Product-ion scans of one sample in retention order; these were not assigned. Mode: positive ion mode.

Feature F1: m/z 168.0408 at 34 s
168.0404 100
137.0342 16
109.0392 15
124.0867 12
126.0546 11
159.9372 7
144.9581 7
162.9680 7
105.8927 6
106.9231 6
140.1052 6
71.9524 6
55.0751 5

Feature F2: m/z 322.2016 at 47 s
322.2046 100
248.1652 1
304.1931 1

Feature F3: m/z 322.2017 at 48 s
322.2048 100
248.1650 2
304.1935 2
304.1589 1
289.1575 1
290.1368 1
101.0596 1
262.1816 1
248.1292 1
290.1786 1
303.1368 1

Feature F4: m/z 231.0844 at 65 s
231.0844 100
171.1164 3
203.1189 2
157.0764 2
185.0968 2
130.0863 2
157.0654 2
216.0930 2
213.0901 2
50.0211 2
139.9133 2
192.0926 2
164.0695 1
181.1467 1

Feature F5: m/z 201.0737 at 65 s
201.0761 100
177.0701 8
130.0867 6
173.0608 5
145.1019 5
163.9725 5
144.9588 4
86.0965 4
173.0960 4
112.9999 4
151.1989 4
162.9684 4
165.1823 3
145.9630 3

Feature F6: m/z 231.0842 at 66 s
231.0843 100
130.0869 4
203.0847 2
155.1700 2
203.0696 2
144.0568 2
128.1033 2
108.1238 2
213.0683 2
203.1634 2
85.9410 2
63.0021 1

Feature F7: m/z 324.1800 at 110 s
307.1302 100
279.1356 41
307.0938 31
308.1139 24
247.1091 24
262.1071 23
280.1176 23
289.1188 23
307.1725 19
265.1199 17
251.1028 16
236.0918 16
290.1035 15
161.0961 14

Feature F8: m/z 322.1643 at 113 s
305.1144 100
277.1173 53
305.1504 48
291.0986 24
260.0917 21
263.1038 20
279.1337 19
287.1018 17
261.1242 16
259.1046 16
234.1122 14
278.1011 13
305.0797 13
234.0756 12

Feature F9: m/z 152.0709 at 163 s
152.0708 100
110.0599 3
134.0600 2
124.0759 1
124.0213 1
149.8808 1
96.0806 1

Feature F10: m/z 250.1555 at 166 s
250.1545 100
205.0974 96
232.1161 50
160.0393 14
232.0966 10
204.1015 7
190.0859 5

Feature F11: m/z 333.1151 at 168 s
333.1172 100
315.0637 19
199.0582 13
315.1310 11
275.1109 7
289.0811 7
315.0996 6
301.1203 6
129.0525 5
273.1236 5
271.0716 4
287.1042 4
305.1527 3
245.0633 3

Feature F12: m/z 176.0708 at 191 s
176.0723 100
148.0395 65
130.0289 29
133.0286 5
148.0752 3

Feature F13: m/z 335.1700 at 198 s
335.1675 100
317.1534 4
317.1167 4
303.1390 3
289.1204 2
275.1043 2
289.1577 1
271.1089 1
275.1410 1
307.1340 1
291.1350 1
303.1021 1
245.1300 1
243.1156 1

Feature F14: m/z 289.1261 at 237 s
289.1261 100
257.1287 14
271.1082 10
245.1298 2
176.0921 1
261.1259 1
271.0706 1
86.0968 1
229.0981 1
271.1465 1
243.1049 1
229.1350 1
257.0917 1

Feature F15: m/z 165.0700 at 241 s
165.0699 100
147.0807 2
137.0963 2
119.0856 2
123.0809 2
137.0599 2
141.0657 1
109.0646 1
105.0695 1
109.1009 1
150.0240 1
155.1064 1
91.0542 1
123.0444 1

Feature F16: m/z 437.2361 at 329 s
437.2363 100
436.2169 10
437.1870 6
437.1613 5

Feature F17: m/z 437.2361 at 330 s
437.2364 100
375.2018 1

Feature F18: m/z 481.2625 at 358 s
481.2631 100
480.2425 10
481.2079 9
481.1775 6
481.3488 3
480.1818 1

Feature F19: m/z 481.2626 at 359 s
481.2630 100
419.2266 1

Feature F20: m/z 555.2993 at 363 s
186.2267 100

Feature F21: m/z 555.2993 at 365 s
206.4736 100

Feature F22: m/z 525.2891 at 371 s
525.3047 100
525.2265 10
525.1916 6
524.2707 5
525.3865 3

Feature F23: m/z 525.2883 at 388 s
481.2641 100

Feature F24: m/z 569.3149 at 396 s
569.3325 100
569.2444 10
568.2960 5
569.2031 5

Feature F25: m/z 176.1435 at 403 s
120.0807 100
176.1435 37

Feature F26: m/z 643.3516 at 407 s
114.9054 100

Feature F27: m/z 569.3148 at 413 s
569.3344 100
569.2465 13
569.2030 6
569.4257 4

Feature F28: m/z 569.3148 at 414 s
569.3370 100
569.2482 16
569.2037 5
569.4260 4
568.3174 1

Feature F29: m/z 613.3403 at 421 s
178.8181 100

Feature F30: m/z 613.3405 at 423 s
613.3630 100
613.2639 13
613.2158 5
612.3431 4

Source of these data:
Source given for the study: environmental samples
Mass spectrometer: Q Exactive
Preparation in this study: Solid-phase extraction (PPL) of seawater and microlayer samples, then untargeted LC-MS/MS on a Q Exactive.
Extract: solid-phase extraction (PPL)
Material: total organic matter
Setting: seaspray mesocosm
Data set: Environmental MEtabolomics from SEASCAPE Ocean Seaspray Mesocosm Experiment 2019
